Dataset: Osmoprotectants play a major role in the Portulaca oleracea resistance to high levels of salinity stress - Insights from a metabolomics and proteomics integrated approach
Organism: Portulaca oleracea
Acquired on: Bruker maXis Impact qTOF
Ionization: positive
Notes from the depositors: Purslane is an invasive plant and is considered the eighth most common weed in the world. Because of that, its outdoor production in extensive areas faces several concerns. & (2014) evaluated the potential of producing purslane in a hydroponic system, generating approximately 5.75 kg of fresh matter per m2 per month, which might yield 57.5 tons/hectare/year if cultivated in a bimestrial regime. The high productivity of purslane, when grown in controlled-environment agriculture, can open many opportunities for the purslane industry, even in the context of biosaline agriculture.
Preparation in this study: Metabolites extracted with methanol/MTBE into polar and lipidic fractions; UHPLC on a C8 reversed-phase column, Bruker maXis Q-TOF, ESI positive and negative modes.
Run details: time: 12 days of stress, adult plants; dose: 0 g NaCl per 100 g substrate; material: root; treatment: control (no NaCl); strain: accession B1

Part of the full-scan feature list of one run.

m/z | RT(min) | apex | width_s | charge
455.5 | 4.46 | 1.0e4 | 3 | -
786.6 | 4.47 | 1.1e4 | 14 | 1
685.4 | 4.49 | 5.8e3 | 3 | -
455.5 | 4.51 | 1.3e4 | 4 | 1
294.9 | 4.51 | 3.2e3 | 2 | -
477.5 | 4.52 | 4.9e3 | 9 | 1
323.1 | 4.54 | 3.0e3 | 11 | -
702.4 | 4.55 | 5.7e3 | 9 | 1
663.5 | 4.56 | 3.9e4 | 9 | 1
680.5 | 4.56 | 1.7e4 | 9 | 1
685.4 | 4.56 | 6.6e3 | 6 | 1
701.4 | 4.57 | 1.1e4 | 8 | -
294.9 | 4.57 | 2.9e3 | 3 | -
307.2 | 4.57 | 2.8e3 | 11 | -
294.9 | 4.61 | 3.0e3 | 4 | -
629.5 | 4.63 | 3.8e3 | 9 | 1
639.5 | 4.67 | 4.5e3 | 10 | -
655.5 | 4.69 | 5.1e3 | 6 | 1
655.5 | 4.71 | 6.3e3 | 4 | 1
634.5 | 4.73 | 4.4e3 | 9 | -
635.5 | 4.73 | 3.0e3 | 2 | 1
471.8 | 4.73 | 2.8e3 | 2 | -
323.1 | 4.76 | 2.9e3 | 3 | -
294.9 | 4.79 | 3.0e3 | 17 | -
371.3 | 4.80 | 2.7e3 | 2 | -
922.0 | 4.81 | 4.9e3 | 32 | 1
622.0 | 4.82 | 3.5e3 | 32 | -
762.6 | 4.84 | 1.2e5 | 3 | 1
307.2 | 4.84 | 2.7e3 | 7 | 1
762.6 | 4.87 | 1.6e5 | 2 | 1
762.6 | 4.90 | 2.5e5 | 2 | 1
323.1 | 4.91 | 3.1e3 | 3 | -
383.4 | 4.92 | 2.6e3 | 2 | -
763.6 | 4.94 | 1.6e5 | 4 | 1
920.6 | 4.95 | 5.3e3 | 13 | -
844.7 | 4.95 | 3.3e3 | 2 | -
763.6 | 4.96 | 1.8e5 | 3 | 1
784.6 | 4.96 | 1.9e4 | 13 | 1
852.6 | 4.96 | 4.9e3 | 14 | 1
800.6 | 4.96 | 4.2e3 | 13 | 1
762.6 | 4.97 | 4.2e5 | 4 | 1
765.6 | 4.99 | 8.4e3 | 5 | 1
844.7 | 4.99 | 6.5e3 | 2 | -
921.6 | 4.99 | 3.0e3 | 13 | 1
762.6 | 5.00 | 4.0e5 | 3 | 1
764.6 | 5.02 | 4.1e4 | 8 | 1
762.6 | 5.04 | 3.0e5 | 2 | -
383.4 | 5.04 | 5.8e3 | 9 | 1
307.2 | 5.05 | 2.8e3 | 12 | -
762.6 | 5.05 | 2.9e5 | 5 | -
844.7 | 5.05 | 8.0e3 | 8 | 1
867.7 | 5.07 | 5.4e3 | 10 | -
622.0 | 5.07 | 3.2e3 | 11 | -
866.7 | 5.10 | 8.9e3 | 10 | -
421.3 | 5.10 | 2.6e3 | 11 | -
433.3 | 5.11 | 6.8e3 | 8 | 1
323.1 | 5.11 | 2.9e3 | 7 | -
411.4 | 5.12 | 3.0e4 | 10 | 1
399.4 | 5.13 | 1.1e4 | 11 | 1
323.1 | 5.14 | 2.9e3 | 7 | -
449.3 | 5.15 | 3.7e3 | 11 | 1
433.3 | 5.16 | 4.0e3 | 2 | -
473.4 | 5.18 | 6.6e3 | 4 | -
763.6 | 5.20 | 3.5e4 | 8 | -
323.1 | 5.20 | 2.7e3 | 6 | -
427.4 | 5.22 | 5.5e3 | 11 | 1
294.9 | 5.22 | 3.0e3 | 11 | -
503.4 | 5.24 | 1.0e4 | 10 | 1
525.4 | 5.24 | 3.9e3 | 10 | 1
338.3 | 5.24 | 2.6e3 | 2 | -
539.4 | 5.25 | 2.8e3 | 10 | -
495.4 | 5.27 | 5.4e3 | 10 | 1
473.4 | 5.28 | 8.9e3 | 7 | 1
517.4 | 5.29 | 5.9e3 | 11 | 1
338.3 | 5.30 | 2.6e3 | 3 | -
294.9 | 5.31 | 2.8e3 | 3 | -
632.5 | 5.32 | 5.3e3 | 10 | -
615.5 | 5.34 | 1.3e4 | 10 | 1
397.4 | 5.34 | 2.8e3 | 2 | -
631.5 | 5.35 | 1.2e4 | 11 | -
294.9 | 5.35 | 2.7e3 | 4 | -
610.5 | 5.35 | 9.2e3 | 10 | 1
397.4 | 5.37 | 7.3e3 | 2 | -
547.4 | 5.39 | 7.0e3 | 209 | -
323.1 | 5.40 | 3.2e3 | 4 | -
305.1 | 5.41 | 7.1e3 | 241 | -
569.4 | 5.41 | 5.8e3 | 249 | -
371.3 | 5.45 | 2.6e3 | 9 | -
413.4 | 5.46 | 6.4e3 | 2 | -
447.3 | 5.46 | 4.5e3 | 678 | -
398.4 | 5.47 | 4.4e3 | 10 | 1
397.4 | 5.48 | 9.3e3 | 6 | -
323.1 | 5.48 | 3.1e3 | 3 | -
294.9 | 5.52 | 3.3e3 | 4 | -
307.2 | 5.52 | 2.6e3 | 6 | -
371.3 | 5.53 | 3.2e3 | 18 | -
413.4 | 5.59 | 9.7e3 | 10 | 1
323.1 | 5.60 | 3.1e3 | 3 | 1
471.8 | 5.69 | 2.7e3 | 4 | -
323.1 | 5.70 | 3.6e3 | 7 | -
